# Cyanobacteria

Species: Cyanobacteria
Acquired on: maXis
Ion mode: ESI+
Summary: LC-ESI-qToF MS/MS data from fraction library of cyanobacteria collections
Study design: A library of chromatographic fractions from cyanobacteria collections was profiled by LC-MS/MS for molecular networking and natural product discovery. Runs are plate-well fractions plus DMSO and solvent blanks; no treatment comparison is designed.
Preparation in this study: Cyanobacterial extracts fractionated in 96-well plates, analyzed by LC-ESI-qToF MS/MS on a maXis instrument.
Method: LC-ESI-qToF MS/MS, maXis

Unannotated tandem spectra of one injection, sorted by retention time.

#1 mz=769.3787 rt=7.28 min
113.0585 | 0.090
149.0233 | 0.389
157.1208 | 0.088
193.0478 | 1.000
194.0490 | 0.225
205.1669 | 0.105
218.1277 | 0.093
253.0730 | 0.105
272.0568 | 0.084
289.1741 | 0.090
301.1649 | 0.099
319.0077 | 0.103
351.0962 | 0.097
363.2417 | 0.086
385.0869 | 0.086
407.2410 | 0.090
434.1981 | 0.093
452.7806 | 0.086
463.2687 | 0.084
483.2963 | 0.154
500.2793 | 0.101
598.2731 | 0.086
621.7476 | 0.090
682.4181 | 0.090
695.0128 | 0.107
758.4582 | 0.091
762.4417 | 0.088
766.3806 | 0.141

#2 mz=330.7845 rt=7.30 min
112.0074 | 0.664
112.0748 | 0.411
162.1384 | 0.349
162.9756 | 0.336
181.1102 | 0.336
183.0675 | 0.301
199.1189 | 0.315
202.1187 | 0.377
217.1503 | 0.322
218.1258 | 0.411
224.1465 | 0.384
226.0715 | 0.363
227.1348 | 0.575
228.1375 | 0.349
230.1238 | 0.404
235.2058 | 0.301
255.1410 | 0.315
262.2229 | 0.308
296.0317 | 0.356
296.2920 | 0.363
302.6931 | 0.336
308.7011 | 0.308
311.1320 | 0.336
317.6942 | 0.308
322.1893 | 0.404
328.2694 | 0.322
329.2046 | 1.000
329.2479 | 0.500

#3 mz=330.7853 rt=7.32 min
111.0806 | 0.248
112.0053 | 0.677
170.0695 | 0.252
199.1238 | 0.263
200.0606 | 0.242
211.1198 | 0.237
218.1283 | 0.379
220.0746 | 0.263
221.1296 | 0.248
224.0924 | 0.237
227.1314 | 0.353
233.1534 | 0.535
235.2120 | 0.237
246.1417 | 0.434
249.1445 | 0.237
264.2276 | 0.242
281.2003 | 0.242
284.1039 | 0.283
293.2380 | 0.288
305.6672 | 0.268
311.2023 | 0.268
313.2767 | 0.252
321.6864 | 1.000
322.6945 | 0.273
322.7682 | 0.268
328.3555 | 0.252
329.2070 | 0.343
329.2414 | 0.303

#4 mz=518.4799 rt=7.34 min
97.0624 | 0.173
145.0607 | 0.282
165.0119 | 0.275
179.0676 | 0.177
202.9925 | 0.173
228.2006 | 0.173
250.1033 | 0.207
260.1269 | 0.190
267.2683 | 0.235
284.1240 | 0.177
303.1525 | 0.177
330.6985 | 0.180
341.3022 | 0.510
356.9140 | 0.177
359.3119 | 0.303
457.2671 | 0.197
457.2968 | 0.190
469.1417 | 0.204
472.3018 | 0.405
473.3165 | 0.269
484.1947 | 0.238
484.2404 | 0.204
485.2039 | 0.296
486.1562 | 0.299
487.1589 | 0.204
515.3672 | 0.214
515.7919 | 0.231
516.2915 | 1.000

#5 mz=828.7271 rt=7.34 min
157.1036 | 0.173
418.2582 | 0.204
425.2120 | 0.438
426.2172 | 0.167
435.2608 | 0.210
448.2376 | 0.219
463.3208 | 0.191
466.2492 | 0.210
504.1684 | 0.182
614.3864 | 0.519
673.2141 | 0.173
686.3753 | 0.253
704.3911 | 0.401
709.4487 | 1.000
710.4544 | 0.265
711.4496 | 0.235
715.3667 | 0.179
766.5018 | 0.883
767.5019 | 0.222
768.5072 | 0.176
784.4799 | 0.296
785.5051 | 0.219
810.5059 | 0.272
815.4225 | 0.197
825.4419 | 0.222
826.4291 | 0.207
826.5001 | 0.562
826.5667 | 0.222

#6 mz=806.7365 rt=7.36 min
129.0915 | 0.222
135.1126 | 0.209
162.1691 | 0.204
166.1305 | 0.249
194.1183 | 0.382
228.1568 | 0.471
250.1791 | 0.298
263.1230 | 0.196
265.8963 | 0.222
273.1545 | 0.218
288.9576 | 0.222
296.8441 | 0.213
297.2184 | 0.618
298.2170 | 0.298
311.0974 | 0.262
325.2095 | 0.924
326.2113 | 0.444
327.2092 | 0.213
352.2759 | 0.196
363.9291 | 0.204
368.0668 | 0.222
369.2320 | 0.218
416.2085 | 0.227
438.2953 | 1.000
486.3244 | 0.244
549.3452 | 0.218
700.2378 | 0.200
804.3763 | 0.351

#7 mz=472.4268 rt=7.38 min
123.0797 | 0.891
128.0627 | 0.641
146.0620 | 0.938
164.0750 | 0.750
165.1293 | 0.750
178.0894 | 0.781
185.0519 | 0.641
199.1501 | 0.969
200.0834 | 0.859
202.0805 | 0.953
203.0851 | 0.766
209.0757 | 0.625
214.9659 | 0.703
217.0100 | 0.735
228.1469 | 0.672
231.1803 | 0.735
235.0933 | 0.953
317.2126 | 0.641
352.1378 | 1.000
363.1742 | 0.656
368.2272 | 0.750
376.3275 | 0.641
408.8495 | 0.641
435.1655 | 0.688
440.2339 | 0.797
449.2362 | 0.797
455.1725 | 0.719
470.1870 | 0.688

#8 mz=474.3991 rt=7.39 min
120.0783 | 0.077
148.0757 | 0.089
153.0892 | 0.085
156.0329 | 0.106
163.1434 | 0.084
164.1080 | 0.129
179.1129 | 0.075
183.0865 | 0.085
187.0846 | 0.080
202.0835 | 0.084
209.1506 | 0.077
217.0185 | 0.079
238.1445 | 0.077
302.1466 | 0.079
406.2462 | 0.082
409.2647 | 0.084
414.7198 | 0.080
417.2358 | 0.087
436.2449 | 0.077
438.3019 | 0.099
442.1862 | 0.080
444.2522 | 0.147
444.3361 | 0.102
445.3055 | 0.117
450.4596 | 0.089
455.8940 | 0.077
472.3026 | 1.000
472.5052 | 0.080

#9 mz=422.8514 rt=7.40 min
123.1149 | 0.596
142.0854 | 0.447
202.1091 | 0.465
211.1090 | 0.509
211.1466 | 0.465
216.9277 | 0.473
226.2632 | 0.553
227.1020 | 0.500
263.1039 | 0.473
267.0979 | 0.623
281.1148 | 1.000
282.1187 | 0.421
299.1202 | 0.421
307.1964 | 0.684
309.0685 | 0.430
319.1641 | 0.412
321.2095 | 0.903
355.6822 | 0.447
363.2084 | 0.465
363.2570 | 0.728
364.2667 | 0.412
386.2652 | 0.596
394.1539 | 0.412
402.1750 | 0.491
419.1808 | 0.456
419.2169 | 0.605
420.1721 | 0.640
421.1997 | 0.456

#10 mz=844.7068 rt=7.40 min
235.2029 | 0.161
266.0908 | 0.144
309.2434 | 0.144
317.0954 | 0.183
341.0876 | 0.151
346.1665 | 0.144
362.1659 | 0.154
422.7378 | 0.207
459.2180 | 0.204
500.2575 | 0.158
535.2360 | 0.147
543.3638 | 0.161
544.3800 | 0.186
595.2988 | 0.204
619.3492 | 0.154
626.3919 | 0.161
639.6266 | 0.144
664.5169 | 0.144
673.3426 | 0.154
694.1115 | 0.158
720.3572 | 0.235
725.4417 | 0.183
778.5030 | 0.161
779.5748 | 0.175
799.0054 | 0.151
840.5107 | 0.495
841.5131 | 1.000
842.5055 | 0.390

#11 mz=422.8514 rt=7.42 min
114.0891 | 0.352
123.1142 | 0.407
135.0846 | 0.366
145.0583 | 0.393
189.0820 | 0.324
196.1293 | 0.352
205.1669 | 0.366
240.0766 | 0.324
249.0408 | 0.352
253.1220 | 0.511
263.1021 | 1.000
268.1053 | 0.372
272.1509 | 0.400
281.1107 | 0.593
307.2066 | 0.386
312.2245 | 0.345
317.1342 | 0.352
321.1294 | 0.434
324.1996 | 0.379
364.2769 | 0.407
375.2294 | 0.517
376.1859 | 0.504
382.2246 | 0.345
388.6780 | 0.324
390.3116 | 0.331
395.7076 | 0.331
402.1727 | 0.324
421.2679 | 0.745

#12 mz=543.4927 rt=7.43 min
109.1015 | 0.464
125.0586 | 0.429
158.0975 | 0.393
159.1149 | 0.518
166.0867 | 0.402
176.1137 | 0.420
209.1332 | 0.402
260.9453 | 0.411
287.3123 | 0.411
289.1737 | 0.411
289.2312 | 0.429
417.7031 | 0.429
422.7363 | 0.393
426.2824 | 0.571
467.2688 | 0.375
474.2663 | 1.000
477.2750 | 0.411
478.1834 | 0.411
491.4711 | 0.473
498.4961 | 0.393
501.2323 | 0.509
506.7936 | 0.437
519.8169 | 0.518
522.3741 | 0.384
522.7516 | 0.375
540.1775 | 0.607
540.4407 | 0.384
541.3346 | 0.429

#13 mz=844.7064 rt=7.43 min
170.0021 | 0.094
203.0804 | 0.092
255.0298 | 0.083
322.1000 | 0.083
350.1537 | 0.085
422.7443 | 0.101
426.2495 | 0.085
461.2567 | 0.179
474.2668 | 0.088
489.0700 | 0.105
498.2032 | 0.083
505.1287 | 0.114
541.1811 | 0.083
554.1958 | 0.094
585.3735 | 0.090
586.2740 | 0.083
702.4061 | 0.090
720.3408 | 0.088
721.3652 | 0.142
721.4539 | 0.123
722.5146 | 0.092
723.4616 | 0.123
797.4910 | 0.131
826.4799 | 0.125
828.4960 | 0.088
840.5083 | 0.681
841.5111 | 1.000
842.5170 | 0.326

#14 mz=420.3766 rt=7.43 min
93.0662 | 0.466
127.1096 | 0.448
132.0973 | 0.396
146.0594 | 0.509
149.0200 | 0.414
149.1317 | 0.483
153.0497 | 0.431
162.0954 | 0.422
173.1373 | 0.569
180.0781 | 0.466
195.0402 | 0.491
218.1043 | 0.509
250.1760 | 0.440
251.1080 | 0.457
253.1174 | 0.655
262.1102 | 0.448
263.1014 | 0.698
280.1416 | 0.440
281.1158 | 1.000
302.1606 | 0.422
306.1161 | 0.586
337.1741 | 0.405
359.0145 | 0.526
365.3153 | 0.500
375.2376 | 0.414
379.2053 | 0.405
395.1972 | 0.509
418.2563 | 0.991

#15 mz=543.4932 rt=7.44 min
167.0857 | 0.620
175.1462 | 0.580
176.0717 | 0.520
207.1814 | 0.620
210.0899 | 0.490
220.9317 | 0.490
225.1811 | 0.460
230.0954 | 0.420
259.1712 | 0.650
265.0728 | 0.510
268.1071 | 0.440
301.1308 | 0.530
304.0937 | 0.430
319.7834 | 0.450
323.1511 | 0.460
323.1869 | 0.590
345.2012 | 0.440
442.4970 | 0.500
454.8498 | 0.420
463.2437 | 0.430
474.2808 | 1.000
475.3383 | 0.550
508.0134 | 0.460
510.2582 | 0.430
519.2325 | 0.490
540.1590 | 0.440
541.3209 | 0.780
541.3559 | 0.680

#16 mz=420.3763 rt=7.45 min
136.0346 | 0.638
151.1084 | 1.000
182.9897 | 0.562
200.0922 | 0.587
209.0788 | 0.550
223.1375 | 0.562
231.2074 | 0.562
244.1264 | 0.812
245.1254 | 0.575
260.0689 | 0.688
263.1071 | 0.600
266.1396 | 0.625
267.0851 | 0.600
271.1250 | 0.550
299.1329 | 0.900
301.1136 | 0.525
305.2780 | 0.575
306.1060 | 0.638
309.2226 | 0.525
319.1731 | 0.650
321.1975 | 0.550
350.1653 | 0.550
350.8933 | 0.700
372.2216 | 0.587
373.2189 | 0.550
380.2011 | 0.625
412.2075 | 0.587
418.2536 | 0.850

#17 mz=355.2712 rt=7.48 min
124.1637 | 0.292
135.0155 | 0.347
135.1126 | 0.299
142.0761 | 0.388
146.0597 | 0.340
158.9897 | 0.292
161.1319 | 0.306
163.1563 | 0.340
165.0169 | 0.272
173.1193 | 0.292
177.1242 | 0.286
191.1894 | 0.272
195.0661 | 0.395
210.8983 | 0.313
227.1846 | 0.279
268.1594 | 0.306
284.1647 | 0.313
290.1969 | 0.429
294.6952 | 0.367
297.1746 | 0.653
303.1335 | 0.292
306.2071 | 0.313
323.1517 | 1.000
324.1607 | 0.279
338.1326 | 0.395
348.1837 | 0.333
352.7243 | 0.299
355.2761 | 0.367

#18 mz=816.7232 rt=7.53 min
284.1949 | 0.308
311.2800 | 0.302
317.2268 | 0.302
342.2024 | 0.333
376.3353 | 0.333
387.0054 | 0.340
409.4049 | 0.371
443.2802 | 0.333
449.3164 | 0.302
455.6736 | 0.321
460.2625 | 0.842
463.2589 | 0.597
464.2766 | 0.321
481.0864 | 0.327
543.1418 | 0.308
546.3322 | 0.327
605.7534 | 0.346
674.3970 | 0.302
690.3753 | 0.440
691.3704 | 0.453
697.4506 | 1.000
715.4627 | 0.340
754.5087 | 0.597
755.5203 | 0.585
765.8920 | 0.371
772.5049 | 0.365
798.4924 | 0.465
812.5997 | 0.352

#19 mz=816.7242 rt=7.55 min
147.0640 | 0.523
227.9515 | 0.458
238.1754 | 0.495
258.0385 | 0.523
265.1765 | 0.449
283.2228 | 0.523
289.1808 | 0.458
293.2213 | 0.468
294.2170 | 0.430
295.2076 | 0.421
314.2745 | 0.449
318.2375 | 0.458
355.1761 | 0.468
391.2167 | 0.411
410.7354 | 0.458
519.5409 | 0.589
570.3224 | 0.439
601.3049 | 0.505
662.2932 | 0.411
691.2056 | 0.495
698.4453 | 1.000
708.4067 | 0.552
718.1206 | 0.449
755.5063 | 0.514
797.8140 | 0.449
798.4916 | 0.804
812.9243 | 0.411
813.5031 | 0.430

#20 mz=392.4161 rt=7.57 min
162.9910 | 0.083
164.0771 | 0.119
178.1147 | 0.084
180.0974 | 0.081
192.1354 | 0.081
221.1729 | 0.291
222.1827 | 0.180
236.1624 | 0.142
250.1769 | 0.322
261.1707 | 0.183
262.1220 | 0.101
262.1780 | 0.679
263.1791 | 0.215
264.1940 | 0.094
273.0492 | 0.096
274.0859 | 0.099
290.2068 | 0.243
293.1429 | 0.084
293.2078 | 1.000
293.2656 | 0.086
294.2105 | 0.220
295.2123 | 0.117
350.2546 | 0.088
355.1719 | 0.119
371.2476 | 0.093
374.3016 | 0.364
376.3135 | 0.109
380.2011 | 0.111

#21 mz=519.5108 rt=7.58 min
107.0497 | 0.985
120.9915 | 0.642
145.0513 | 0.672
148.0865 | 0.746
169.0463 | 0.672
220.0955 | 0.657
224.1016 | 0.806
224.1314 | 0.701
269.1474 | 0.716
279.1911 | 0.911
294.1693 | 0.806
345.3232 | 0.731
355.7012 | 0.761
377.2660 | 0.657
382.2679 | 0.836
383.6736 | 0.672
384.7266 | 0.672
385.7197 | 0.806
386.2186 | 0.821
476.2621 | 0.657
486.1708 | 0.642
486.2849 | 0.701
486.3199 | 0.672
513.8512 | 0.672
516.3013 | 0.985
516.3299 | 0.716
517.3029 | 1.000
517.3642 | 0.940

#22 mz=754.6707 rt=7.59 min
112.1171 | 0.054
211.1483 | 0.061
262.1750 | 0.054
304.2118 | 0.059
328.2322 | 0.053
330.1798 | 0.214
352.2909 | 0.056
353.6853 | 0.075
360.2754 | 0.058
392.3156 | 0.071
427.7221 | 0.059
434.0952 | 0.056
450.3699 | 0.143
451.3669 | 0.072
478.3521 | 0.069
486.2391 | 0.116
487.2414 | 0.070
539.2443 | 0.056
569.4043 | 0.079
605.1561 | 0.055
612.2446 | 0.059
660.3387 | 0.061
694.4512 | 1.000
695.4576 | 0.476
696.4502 | 0.160
710.3854 | 0.071
738.0519 | 0.054
752.4180 | 0.063

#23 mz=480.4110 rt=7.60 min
121.1010 | 0.074
163.1588 | 0.088
199.1023 | 0.065
208.0932 | 0.073
213.1262 | 0.065
224.0768 | 0.079
254.1825 | 0.073
279.2023 | 0.073
295.1223 | 0.068
295.2009 | 0.079
315.1641 | 0.070
321.1977 | 0.070
331.2419 | 0.080
352.2803 | 0.123
359.3469 | 0.069
361.2202 | 0.072
420.2125 | 0.073
440.8120 | 0.065
441.4138 | 0.068
465.3618 | 0.066
465.5593 | 0.073
477.2392 | 0.080
477.3017 | 0.098
477.3712 | 0.105
478.1858 | 1.000
478.2495 | 0.135
478.2796 | 0.182
478.3152 | 0.120

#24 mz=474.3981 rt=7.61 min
76.9306 | 0.442
115.1074 | 0.424
139.1131 | 0.478
150.0518 | 0.398
165.1114 | 0.442
177.1135 | 0.504
178.0814 | 0.380
189.1944 | 0.389
217.0188 | 0.407
218.0347 | 0.504
225.1782 | 0.407
269.1834 | 0.380
290.1189 | 0.380
293.2057 | 0.849
297.1562 | 0.380
318.1879 | 0.531
329.9251 | 0.433
331.2238 | 0.504
345.2124 | 0.442
349.6592 | 0.424
392.2486 | 0.389
397.3526 | 0.451
420.2982 | 0.451
439.7724 | 0.460
440.2127 | 0.663
456.2854 | 0.398
471.8441 | 0.469
472.3013 | 1.000

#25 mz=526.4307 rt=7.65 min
82.1182 | 0.120
130.0216 | 0.217
133.0502 | 0.168
146.0586 | 0.275
154.0419 | 0.330
156.0384 | 0.386
161.0612 | 0.135
181.8504 | 0.133
182.0347 | 1.000
183.1406 | 0.131
184.0392 | 0.244
200.0462 | 0.745
202.0452 | 0.284
206.0825 | 0.277
216.1492 | 0.124
238.1039 | 0.120
242.0569 | 0.805
242.0961 | 0.171
243.0627 | 0.168
244.0555 | 0.222
276.1719 | 0.126
282.2294 | 0.131
289.0986 | 0.162
375.6950 | 0.120
381.6732 | 0.129
524.2314 | 0.149
524.2869 | 0.246
524.3826 | 0.166

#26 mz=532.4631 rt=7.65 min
119.0819 | 1.000
137.1113 | 0.602
156.0392 | 0.650
170.1062 | 0.590
194.9328 | 0.578
205.0876 | 0.626
216.0978 | 0.916
263.1230 | 0.735
276.1148 | 0.939
277.1251 | 0.711
277.1780 | 0.615
281.1841 | 0.964
306.2455 | 0.638
329.1559 | 0.747
336.7000 | 0.747
351.2201 | 0.626
372.2589 | 0.590
382.1399 | 0.699
388.7141 | 0.578
438.2509 | 0.626
472.3039 | 0.855
473.3040 | 0.831
474.2765 | 0.590
496.3230 | 0.602
515.4089 | 0.735
520.6485 | 0.686
530.3438 | 0.663
532.4584 | 0.615

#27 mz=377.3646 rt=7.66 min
125.1323 | 0.583
143.0169 | 0.500
197.0833 | 0.500
221.0620 | 0.738
223.1140 | 0.631
243.1483 | 0.619
247.1345 | 0.548
253.9575 | 0.690
259.0626 | 0.572
263.1651 | 0.512
265.1432 | 1.000
267.7979 | 0.512
279.1825 | 0.524
280.1308 | 0.690
281.2042 | 0.524
295.2284 | 0.572
296.2310 | 0.607
305.1740 | 0.512
309.2368 | 0.512
325.1001 | 0.512
343.6579 | 0.666
344.2580 | 0.583
360.6798 | 0.607
361.6630 | 0.536
374.3094 | 0.559
375.1591 | 0.524
375.2431 | 0.928
375.3074 | 0.678

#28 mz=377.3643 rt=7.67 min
163.1131 | 0.226
164.1031 | 0.221
185.9924 | 0.221
195.1300 | 0.221
215.0769 | 0.210
243.9370 | 0.210
251.0550 | 0.328
253.1369 | 0.237
255.1606 | 0.237
263.1942 | 0.296
265.1345 | 0.221
266.1431 | 0.226
286.0967 | 0.221
305.9739 | 0.323
317.1419 | 0.210
318.2768 | 0.194
329.1378 | 0.194
330.2108 | 0.274
333.2077 | 0.194
334.0872 | 0.263
334.1345 | 0.194
340.9962 | 0.280
352.2238 | 0.215
356.2458 | 0.269
363.6826 | 0.258
371.9748 | 0.215
374.2993 | 0.575
375.3014 | 1.000

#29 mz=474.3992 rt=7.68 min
146.0548 | 0.518
165.1192 | 0.518
176.0586 | 0.554
197.1922 | 0.506
205.1189 | 0.674
217.1156 | 0.554
231.1320 | 0.506
249.0570 | 0.542
295.3480 | 0.566
307.1166 | 0.506
324.9028 | 0.602
330.2108 | 0.650
331.2276 | 0.518
335.1792 | 0.530
337.2040 | 0.578
341.2057 | 0.518
406.2869 | 0.747
417.2527 | 0.518
424.2932 | 0.650
431.1384 | 0.554
434.2073 | 0.614
439.2595 | 0.542
440.2108 | 0.735
440.2734 | 0.542
446.2933 | 0.590
448.1237 | 0.650
459.3381 | 0.662
472.3018 | 1.000

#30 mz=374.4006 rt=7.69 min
101.0208 | 0.336
124.0153 | 0.288
162.0603 | 0.363
166.1666 | 0.329
183.0895 | 0.281
190.2004 | 0.343
206.0862 | 0.281
213.1496 | 0.322
236.1197 | 0.322
237.2002 | 0.288
241.2224 | 0.315
249.1419 | 0.288
265.1361 | 0.370
275.1545 | 0.343
281.1661 | 0.390
291.1355 | 0.445
293.2101 | 1.000
294.2122 | 0.685
295.2166 | 0.288
324.2218 | 0.301
324.3043 | 0.308
325.2078 | 0.377
326.2996 | 0.329
335.2340 | 0.315
354.3012 | 0.349
354.6591 | 0.301
355.3077 | 0.288
372.2974 | 0.288

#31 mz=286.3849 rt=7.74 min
95.0885 | 0.138
103.0729 | 0.118
109.0725 | 0.118
119.0861 | 0.150
123.1163 | 0.157
132.0860 | 0.128
133.0987 | 0.140
137.0941 | 0.174
145.8768 | 0.123
147.1154 | 0.248
149.1294 | 0.125
150.0201 | 0.123
155.0007 | 0.128
155.1035 | 0.285
165.1635 | 0.484
166.0125 | 0.118
169.1187 | 0.155
189.1630 | 0.891
190.1676 | 0.174
207.1745 | 1.000
208.1943 | 0.118
239.1994 | 0.950
240.2065 | 0.189
253.1366 | 0.219
267.0818 | 0.142
267.1435 | 0.128
284.2958 | 0.351
284.3351 | 0.383

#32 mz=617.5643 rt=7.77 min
136.0717 | 0.362
197.1194 | 0.370
200.1058 | 0.433
204.1453 | 0.394
219.1431 | 0.402
220.9228 | 0.402
235.1298 | 0.386
240.1201 | 0.354
247.1325 | 0.410
279.1988 | 1.000
281.2039 | 0.402
283.1625 | 0.362
293.2076 | 0.772
300.1648 | 0.472
322.2201 | 0.433
345.2455 | 0.386
347.1781 | 0.653
347.8680 | 0.425
361.1952 | 0.488
362.1986 | 0.417
363.2119 | 0.354
370.9046 | 0.496
389.1061 | 0.425
471.7229 | 0.386
531.2756 | 0.370
615.3865 | 0.945
615.4408 | 0.394
615.8486 | 0.402

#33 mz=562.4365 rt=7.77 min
63.9615 | 0.049
143.0858 | 0.055
156.1349 | 0.049
162.0221 | 0.052
165.1676 | 0.057
189.1615 | 0.058
194.0169 | 0.051
198.1264 | 0.048
220.9287 | 0.049
245.0910 | 0.048
250.1004 | 0.058
259.2801 | 0.053
293.2061 | 1.000
294.2123 | 0.188
295.2144 | 0.051
297.1594 | 0.050
303.1956 | 0.049
352.3243 | 0.051
377.1886 | 0.049
397.2334 | 0.061
441.2547 | 0.050
466.2849 | 0.053
478.2405 | 0.059
480.3009 | 0.050
492.2483 | 0.060
523.2800 | 0.051
560.3034 | 0.069
560.3611 | 0.109

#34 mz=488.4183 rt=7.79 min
155.1049 | 0.384
168.1009 | 0.372
217.0159 | 0.413
254.1340 | 0.477
293.2078 | 1.000
378.2220 | 0.668
398.4839 | 0.384
450.3673 | 0.419
468.3611 | 0.529
485.2195 | 0.471
485.3102 | 0.506
486.2400 | 0.436
486.3193 | 0.581

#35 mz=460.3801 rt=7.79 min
96.0908 | 0.700
142.0430 | 0.522
145.1041 | 0.489
151.1116 | 0.500
152.1038 | 0.578
170.0699 | 0.478
188.0741 | 0.489
202.9787 | 0.478
220.0927 | 0.544
245.1536 | 0.578
251.1180 | 0.589
275.1544 | 0.522
293.2045 | 0.500
314.9876 | 0.511
343.2265 | 0.556
357.4260 | 0.500
394.2517 | 0.866
396.2507 | 0.855
418.4688 | 0.500
421.7109 | 0.533
424.2791 | 0.778
426.1765 | 0.644
426.2773 | 1.000
427.1896 | 0.556
428.2672 | 0.556
441.2760 | 0.578
458.2104 | 0.511
458.2550 | 0.667

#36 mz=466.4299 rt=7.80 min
93.0702 | 0.057
107.0498 | 0.056
119.0822 | 0.090
121.1470 | 0.059
134.1038 | 0.069
136.1252 | 0.053
138.0893 | 0.057
147.0802 | 0.328
164.1064 | 0.341
166.0922 | 0.054
183.0551 | 0.086
184.0607 | 0.054
199.0659 | 0.053
200.0859 | 0.149
217.0687 | 0.054
252.2301 | 0.075
266.9519 | 0.053
272.2609 | 0.060
279.1924 | 0.057
370.0738 | 0.052
398.3027 | 0.155
421.1227 | 0.065
434.2809 | 1.000
435.2817 | 0.432
436.2777 | 0.445
437.2821 | 0.133
463.2659 | 0.119
464.2623 | 0.057

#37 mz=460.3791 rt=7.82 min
91.0516 | 0.066
109.0989 | 0.073
117.0696 | 0.151
123.1172 | 0.066
124.1107 | 0.069
127.0348 | 0.086
133.1042 | 0.066
152.1062 | 0.313
170.0719 | 0.206
171.0575 | 0.110
188.0822 | 0.218
190.0757 | 0.137
230.7782 | 0.067
265.3225 | 0.079
301.6942 | 0.066
339.2643 | 0.065
352.2237 | 0.085
394.2496 | 1.000
395.2523 | 0.385
396.2463 | 0.533
397.2453 | 0.082
400.2853 | 0.086
409.6910 | 0.067
426.1788 | 0.096
426.2784 | 0.806
427.2813 | 0.359
428.2737 | 0.350
429.2798 | 0.104

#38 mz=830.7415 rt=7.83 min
147.0811 | 0.097
207.1730 | 0.106
265.0827 | 0.110
265.1151 | 0.110
272.2281 | 0.095
315.2420 | 0.108
352.2351 | 0.095
375.2169 | 0.095
378.2370 | 0.093
421.2494 | 0.097
448.2451 | 0.093
477.2712 | 0.093
483.3193 | 0.099
586.3235 | 0.101
629.7676 | 0.104
709.4445 | 0.135
710.4557 | 0.149
711.4682 | 0.290
767.5397 | 0.108
768.5241 | 0.137
769.5278 | 0.126
781.8333 | 0.112
790.4973 | 0.097
810.4979 | 0.108
826.4945 | 0.234
827.4886 | 0.135
828.5091 | 1.000
828.6982 | 0.104

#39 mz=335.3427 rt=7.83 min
149.1320 | 0.544
155.1149 | 0.408
158.9496 | 0.466
177.1269 | 0.553
184.0762 | 0.476
189.0824 | 0.495
198.1798 | 0.408
203.9324 | 0.466
238.1173 | 0.437
254.1478 | 0.534
254.2905 | 0.505
256.2642 | 0.592
258.1091 | 0.485
260.2039 | 0.417
270.0068 | 0.466
292.2003 | 0.437
293.2184 | 0.408
295.1942 | 0.427
296.1762 | 0.485
310.6661 | 0.505
316.0268 | 0.427
319.1471 | 0.447
319.1898 | 0.466
319.2952 | 0.845
320.1859 | 0.544
324.1250 | 0.553
333.1954 | 1.000
333.2768 | 0.427

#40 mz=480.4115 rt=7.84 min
434.2817 | 1.000
478.1828 | 0.983
478.2547 | 0.491

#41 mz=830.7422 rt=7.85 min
48.9893 | 0.164
260.1943 | 0.186
292.1848 | 0.310
311.1362 | 0.179
313.7584 | 0.168
369.3010 | 0.212
384.2509 | 0.168
418.8963 | 0.157
420.1760 | 0.204
431.1405 | 0.157
477.2912 | 0.175
480.2869 | 0.266
482.2683 | 0.179
585.3288 | 0.190
604.3538 | 0.186
613.8165 | 0.182
628.8625 | 0.212
704.3907 | 0.193
705.3797 | 0.285
709.4415 | 0.339
711.4656 | 0.588
712.4614 | 0.204
712.5048 | 0.299
768.5258 | 0.186
826.4907 | 0.263
827.4888 | 0.310
828.3373 | 0.161
828.5113 | 1.000

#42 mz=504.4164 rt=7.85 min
111.0368 | 0.094
118.0636 | 0.101
146.0601 | 0.106
152.0719 | 0.101
156.0306 | 0.126
163.9877 | 0.094
197.1336 | 0.131
208.1306 | 0.110
216.0614 | 0.094
235.0904 | 0.174
235.1266 | 0.163
248.0657 | 0.133
253.1400 | 0.096
279.1958 | 0.108
313.1153 | 0.101
337.0944 | 0.115
370.6712 | 0.108
380.1897 | 0.099
426.2603 | 0.106
428.2739 | 0.112
448.2669 | 0.103
457.2746 | 0.101
465.3062 | 0.108
470.3199 | 0.106
487.2729 | 0.106
492.2223 | 0.122
502.2494 | 0.133
502.3147 | 1.000

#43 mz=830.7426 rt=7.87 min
153.0870 | 0.132
154.0857 | 0.139
181.1347 | 0.139
193.1174 | 0.125
329.1812 | 0.152
437.1645 | 0.132
448.2417 | 0.157
466.2570 | 0.118
482.2950 | 0.252
486.2721 | 0.152
544.2369 | 0.203
545.2343 | 0.150
560.2465 | 0.132
683.4805 | 0.173
704.3757 | 0.183
705.3922 | 0.219
711.4644 | 0.219
711.5300 | 0.127
712.4792 | 0.185
713.4669 | 0.143
768.5258 | 0.194
770.5444 | 0.132
782.3080 | 0.122
812.5181 | 0.231
816.8782 | 0.115
826.4894 | 0.178
827.4880 | 0.247
828.5073 | 1.000

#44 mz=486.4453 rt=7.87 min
123.0135 | 0.286
170.1218 | 0.314
181.1106 | 0.238
216.0978 | 0.362
248.1225 | 0.584
266.0782 | 0.227
273.1842 | 0.249
293.2079 | 0.476
316.0586 | 0.243
319.1862 | 0.243
360.2189 | 0.308
361.7008 | 0.249
385.2110 | 0.346
397.1386 | 0.238
401.1615 | 0.281
419.2833 | 0.454
422.2600 | 0.384
422.2914 | 0.232
425.4785 | 0.254
434.3027 | 0.265
437.5181 | 0.286
448.6968 | 0.265
453.2094 | 0.227
454.2793 | 0.243
459.9481 | 0.243
475.7900 | 0.232
483.2855 | 1.000
484.2998 | 0.352

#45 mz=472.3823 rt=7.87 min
120.0654 | 0.413
138.0145 | 0.459
175.0858 | 0.413
185.0195 | 0.449
189.0851 | 0.422
192.0764 | 0.459
200.0443 | 1.000
207.0498 | 0.431
210.1102 | 0.651
222.0661 | 0.688
224.0690 | 0.413
236.0183 | 0.623
263.1490 | 0.431
268.2116 | 0.440
281.2042 | 0.440
301.1760 | 0.404
335.2538 | 0.404
337.2113 | 0.523
374.1962 | 0.413
395.3167 | 0.504
419.2670 | 0.477
420.2273 | 0.715
437.7637 | 0.468
438.2408 | 0.771
439.2447 | 0.431
440.2351 | 0.431
456.2084 | 0.623
470.2360 | 0.844

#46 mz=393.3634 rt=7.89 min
86.0019 | 0.346
95.0831 | 0.257
139.1107 | 0.279
145.1234 | 0.274
158.1529 | 0.279
159.0625 | 0.274
179.0682 | 0.223
180.1853 | 0.246
195.1107 | 0.223
198.0930 | 0.235
208.2197 | 0.330
220.1755 | 0.257
221.1686 | 0.229
239.1317 | 0.229
242.0760 | 0.240
264.1959 | 0.290
293.1560 | 0.313
293.2066 | 1.000
294.2077 | 0.352
295.2250 | 0.246
297.1152 | 0.251
313.2245 | 0.246
314.8147 | 0.240
333.2115 | 0.251
355.1816 | 0.503
375.2016 | 0.302
377.7767 | 0.257
393.3581 | 0.240

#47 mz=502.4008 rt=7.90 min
148.1084 | 0.676
156.1027 | 0.620
157.1262 | 0.760
170.0829 | 0.774
201.1093 | 0.662
235.1332 | 0.676
255.1925 | 0.620
265.0504 | 0.676
286.2584 | 0.915
295.1157 | 0.620
305.2575 | 0.662
319.1436 | 0.704
330.3030 | 1.000
344.7212 | 0.732
349.0012 | 0.662
367.2240 | 0.676
368.9189 | 0.662
374.3047 | 0.648
402.2344 | 0.690
420.2006 | 0.690
460.6911 | 0.620
467.2613 | 0.704
485.8511 | 0.732
495.9154 | 0.746
499.3287 | 0.957
500.2977 | 0.817
500.4423 | 0.986
500.8014 | 0.718

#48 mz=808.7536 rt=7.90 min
115.0733 | 0.100
125.1301 | 0.127
132.0976 | 0.100
192.0985 | 0.104
194.1163 | 0.400
208.1393 | 0.117
212.1288 | 0.139
217.0336 | 0.102
228.1564 | 0.946
229.1618 | 0.197
295.2045 | 0.104
297.2175 | 1.000
298.2185 | 0.221
325.2102 | 0.761
326.2152 | 0.195
344.2817 | 0.106
369.0450 | 0.102
429.2876 | 0.153
438.2959 | 0.918
439.2985 | 0.372
517.3115 | 0.117
569.3209 | 0.110
598.4261 | 0.104
606.2437 | 0.114
625.2719 | 0.104
663.1954 | 0.104
790.3632 | 0.153
806.4543 | 0.114

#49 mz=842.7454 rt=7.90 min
196.1599 | 0.437
265.2578 | 0.500
266.2795 | 0.402
310.1789 | 0.402
350.1694 | 0.437
350.4040 | 0.429
361.2243 | 0.446
380.2209 | 0.420
418.8883 | 0.553
422.2670 | 0.402
426.1971 | 0.455
444.2759 | 1.000
445.2087 | 0.429
457.3362 | 0.420
464.2083 | 0.500
472.2639 | 0.634
474.2586 | 0.455
505.2596 | 0.402
527.2846 | 0.402
545.2680 | 0.446
558.8300 | 0.437
632.3519 | 0.446
649.8586 | 0.411
723.4619 | 0.527
724.4766 | 0.777
780.5224 | 0.768
839.5103 | 0.509
840.5062 | 0.777

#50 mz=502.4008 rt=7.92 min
105.0683 | 0.614
110.9719 | 0.643
142.0145 | 0.629
161.0688 | 0.743
163.1487 | 0.786
171.0443 | 0.629
178.0856 | 0.743
182.7908 | 0.714
186.8319 | 0.686
188.1014 | 0.757
212.1427 | 0.614
248.0909 | 0.629
257.2116 | 0.672
292.8537 | 0.643
294.1218 | 0.657
302.1713 | 0.629
316.2320 | 0.629
325.6672 | 0.629
351.7237 | 0.714
395.1941 | 0.686
403.9001 | 0.629
421.4210 | 0.729
434.2804 | 1.000
452.8199 | 0.643
462.7261 | 0.729
498.5108 | 0.772
500.2995 | 0.957
500.4391 | 0.743

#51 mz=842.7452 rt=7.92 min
194.1141 | 0.375
195.0995 | 0.329
227.0963 | 0.303
262.1913 | 0.336
281.1241 | 0.329
307.1167 | 0.289
308.1602 | 0.303
335.2485 | 0.342
346.9857 | 0.388
351.3357 | 0.355
362.9621 | 0.296
397.2894 | 0.303
408.2585 | 0.289
414.1371 | 0.322
439.1387 | 0.388
444.2715 | 1.000
515.2870 | 0.322
555.2890 | 0.296
677.3303 | 0.362
718.3893 | 0.395
719.3815 | 0.395
719.4229 | 0.329
723.4744 | 0.421
728.4252 | 0.316
773.5434 | 0.375
806.4028 | 0.454
824.5033 | 0.421
825.5109 | 0.289
